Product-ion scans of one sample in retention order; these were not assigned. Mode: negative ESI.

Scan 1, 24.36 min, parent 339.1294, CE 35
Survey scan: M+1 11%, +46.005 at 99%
101.005=2
143.027=3
161.072=8
207.126=100
279.116=21
293.090=15
297.029=9
321.140=7

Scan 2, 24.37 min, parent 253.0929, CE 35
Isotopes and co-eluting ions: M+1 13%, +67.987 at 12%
116.946=51
123.103=4
131.078=3
137.086=7
163.213=11
166.002=3
170.905=2
173.130=7
180.072=3
180.887=3
184.898=6
193.010=14
205.005=5
206.994=100
209.145=12
220.810=6
225.236=9
233.254=11
235.093=43

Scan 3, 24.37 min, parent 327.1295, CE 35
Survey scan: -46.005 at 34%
281.191=100
283.144=7
309.113=3

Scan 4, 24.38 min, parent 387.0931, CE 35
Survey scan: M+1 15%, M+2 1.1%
122.945=5
124.052=8
138.156=3
138.904=8
153.112=84
154.057=66
161.856=2
164.039=16
180.083=2
197.245=16
198.229=41
208.033=3
218.188=2
225.081=40
226.106=100
230.126=3
266.951=23
268.103=43
298.128=9
300.079=5
304.354=3
315.014=5
316.166=3
325.121=7
326.166=20
328.180=48
342.024=30
344.011=13
353.348=2
356.203=5
370.259=55

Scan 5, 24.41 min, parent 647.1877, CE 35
247.013=3
265.182=13
283.084=3
361.210=2
379.157=5
397.240=9
411.229=7
415.115=11
421.184=6
429.250=2
439.155=7
454.191=2
456.914=3
471.150=100
481.265=8
493.201=4
499.263=16
511.354=2
513.282=3
514.096=6
515.284=3
529.253=7
553.050=18
555.167=10
568.114=4
569.252=8
571.291=17
573.256=2
585.171=9
586.369=18
587.202=71
605.285=90
614.600=6
615.326=24
629.200=53

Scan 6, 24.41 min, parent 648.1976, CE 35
247.216=4
264.214=5
265.294=5
266.156=7
283.187=8
398.134=15
404.027=4
415.286=22
416.243=7
425.941=7
438.947=7
471.096=48
472.390=100
499.163=11
500.375=23
501.821=5
511.168=7
525.923=5
530.051=8
556.366=7
558.221=10
560.107=5
568.329=5
572.262=18
586.384=8
587.346=24
588.212=80
598.465=7
605.158=8
606.171=99
606.777=4
615.284=12
616.255=42
618.233=6
630.179=56
631.004=4

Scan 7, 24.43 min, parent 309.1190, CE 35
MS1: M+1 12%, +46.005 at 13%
101.000=25
111.006=5
112.958=7
118.898=27
128.916=60
131.096=4
143.027=6
147.097=100
160.900=9
178.999=3
180.982=2
186.044=6
188.976=3
200.843=2
217.167=2
241.163=3
243.167=3
249.223=8
251.113=2
255.070=6
262.771=8
263.872=2
265.090=17
273.210=13
281.106=4
291.119=35
291.939=3

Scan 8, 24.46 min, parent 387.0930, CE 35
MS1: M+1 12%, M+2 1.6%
122.988=9
138.011=13
152.928=82
182.122=3
195.218=2
197.090=28
224.985=100
267.011=38
297.027=3
327.045=6
341.117=22
343.060=2
369.456=3

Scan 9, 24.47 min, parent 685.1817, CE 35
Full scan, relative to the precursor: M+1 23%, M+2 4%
303.120=4
321.142=3
345.028=6
363.079=5
521.105=17
539.273=8
581.242=16
625.307=12
667.067=100

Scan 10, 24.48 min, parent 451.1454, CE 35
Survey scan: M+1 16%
180.010=3
195.058=49
207.057=11
243.114=100
295.175=10
333.326=3
347.391=2
391.058=4
404.221=5
405.058=5
407.060=3
433.142=6

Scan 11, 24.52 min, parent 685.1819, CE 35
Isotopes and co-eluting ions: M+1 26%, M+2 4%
303.081=7
321.114=7
345.103=4
363.016=2
412.039=3
521.155=15
539.079=5
581.122=15
625.178=13
667.075=100
667.697=2

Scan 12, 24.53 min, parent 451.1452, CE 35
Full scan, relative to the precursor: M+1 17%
180.122=4
195.100=61
207.088=6
243.067=100
332.942=2
389.313=2
391.052=3
433.289=3

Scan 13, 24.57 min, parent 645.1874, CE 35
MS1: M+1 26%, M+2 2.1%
377.245=2
435.153=4
453.232=15
495.232=2
513.195=39
535.061=2
553.332=2
567.241=33
585.183=100
602.777=3
603.430=5

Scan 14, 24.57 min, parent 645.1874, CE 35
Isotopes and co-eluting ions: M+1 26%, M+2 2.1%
265.047=15
283.144=5
379.137=5
397.204=20
415.211=41
421.339=3
439.150=2
471.270=40
493.407=2
499.160=5
513.394=3
514.979=3
529.138=5
537.172=3
555.272=12
569.007=5
571.270=7
572.893=4
573.569=3
586.293=10
587.266=89
605.262=100
615.316=52
629.349=19

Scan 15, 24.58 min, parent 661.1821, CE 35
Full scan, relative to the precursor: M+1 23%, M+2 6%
412.281=3
422.075=3
429.118=3
430.239=4
435.275=2
436.292=6
453.234=3
454.382=10
471.240=44
472.266=64
495.309=3
496.373=7
507.524=3
513.261=12
514.285=14
526.301=6
536.412=2
567.630=7
568.311=8
569.105=3
570.439=4
585.365=25
586.340=28
601.127=4
602.255=12
612.371=6
619.559=8
620.428=5
629.208=33
630.189=100
643.260=12
644.286=21

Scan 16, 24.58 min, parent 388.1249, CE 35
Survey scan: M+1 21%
153.078=6
153.962=8
197.074=2
225.136=8
226.160=11
266.980=2
267.960=8
300.191=9
326.242=37
328.138=100
342.194=6
352.019=3
370.228=89

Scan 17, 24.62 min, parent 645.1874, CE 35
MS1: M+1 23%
381.186=3
434.783=4
453.136=15
471.185=4
513.272=40
535.346=3
543.251=3
553.150=3
567.216=38
585.248=100
603.235=6

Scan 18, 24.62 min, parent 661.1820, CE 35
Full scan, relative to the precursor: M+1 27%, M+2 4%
329.374=3
386.159=2
411.185=3
435.302=3
453.297=8
454.126=2
471.158=50
472.221=57
495.321=6
496.190=3
513.113=9
514.259=16
536.019=5
540.398=3
543.976=4
567.219=8
568.195=8
585.134=16
586.307=27
601.294=5
602.317=7
612.148=7
618.147=4
619.700=12
620.392=9
629.249=60
630.335=100
643.225=25
644.330=34

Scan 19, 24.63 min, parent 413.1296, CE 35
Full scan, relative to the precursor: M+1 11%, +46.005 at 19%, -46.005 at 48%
236.991=5
294.965=2
297.312=2
336.885=2
353.137=6
367.106=100
369.336=6
377.359=2
395.312=4

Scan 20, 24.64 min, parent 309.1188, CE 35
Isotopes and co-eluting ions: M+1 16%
101.004=19
111.010=2
112.981=9
118.994=12
129.060=25
130.886=6
143.104=5
147.103=100
160.944=5
186.142=4
237.192=3
248.996=5
255.154=6
262.982=11
265.110=10
273.011=4
279.216=2
291.102=12

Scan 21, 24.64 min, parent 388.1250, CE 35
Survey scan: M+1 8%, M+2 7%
153.043=7
154.034=7
198.191=3
224.947=8
226.065=8
267.006=2
268.061=5
300.122=9
326.155=36
328.168=100
341.969=4
343.949=2
352.028=5
370.131=80

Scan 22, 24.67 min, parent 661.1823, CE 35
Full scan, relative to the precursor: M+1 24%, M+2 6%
435.074=2
453.175=7
471.186=59
495.200=6
513.224=18
567.195=9
569.169=3
585.288=33
587.214=2
601.330=14
611.133=5
619.279=10
629.239=100
643.151=29

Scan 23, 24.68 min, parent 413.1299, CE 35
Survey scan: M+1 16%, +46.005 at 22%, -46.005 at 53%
175.155=2
179.001=3
237.273=3
251.195=4
281.106=3
282.245=6
315.101=2
351.204=6
367.194=100
369.329=17
370.348=3
395.096=11

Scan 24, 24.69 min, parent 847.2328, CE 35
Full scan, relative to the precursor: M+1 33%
303.261=8
403.098=2
447.362=3
456.015=3
461.174=7
464.987=5
507.124=24
521.131=36
525.182=39
539.105=10
540.393=2
581.090=12
645.419=3
647.202=4
671.263=2
689.269=4
737.396=6
829.208=100

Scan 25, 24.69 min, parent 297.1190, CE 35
135.019=3
161.081=4
209.044=3
227.180=3
251.104=100
253.107=10
277.127=3
278.260=2
282.164=4

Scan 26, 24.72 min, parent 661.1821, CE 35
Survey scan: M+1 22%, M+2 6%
393.162=2
411.187=4
435.133=5
453.249=6
471.190=74
495.264=4
513.177=22
535.121=2
567.213=15
585.267=39
601.320=13
611.205=4
617.201=3
619.136=8
629.263=100
643.188=26

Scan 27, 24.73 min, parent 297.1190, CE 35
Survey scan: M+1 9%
251.196=100
253.082=3
279.247=3

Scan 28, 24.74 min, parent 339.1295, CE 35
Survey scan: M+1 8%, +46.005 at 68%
125.000=3
131.038=2
161.016=8
207.110=100
279.035=21
293.187=42
295.239=14
297.244=12
321.266=5

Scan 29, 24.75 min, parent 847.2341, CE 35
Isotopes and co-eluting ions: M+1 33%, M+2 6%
247.031=4
340.903=2
387.084=5
463.421=3
465.134=12
489.580=2
507.188=24
521.068=17
524.385=3
525.152=40
581.244=7
715.284=4
731.497=2
783.021=2
805.248=3
829.188=100

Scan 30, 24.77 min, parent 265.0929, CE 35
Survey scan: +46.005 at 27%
83.025=4
86.997=9
89.012=80
97.065=2
100.983=56
102.950=5
112.967=85
118.867=100
124.864=2
130.938=22
142.973=64
148.958=17
160.991=29
164.980=3
177.196=3
179.000=20
204.162=4
218.951=4
221.250=4
247.109=21

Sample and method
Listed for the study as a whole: Petroselinum crispum, blank sample
Acquired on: LTQ-FT (Thermo Fisher Scientific)
Run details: organism: Petroselinum crispum; treatment: greenhouse grown, 34S labeled; tissue: shoot
Data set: LC-MS analysis of parsley
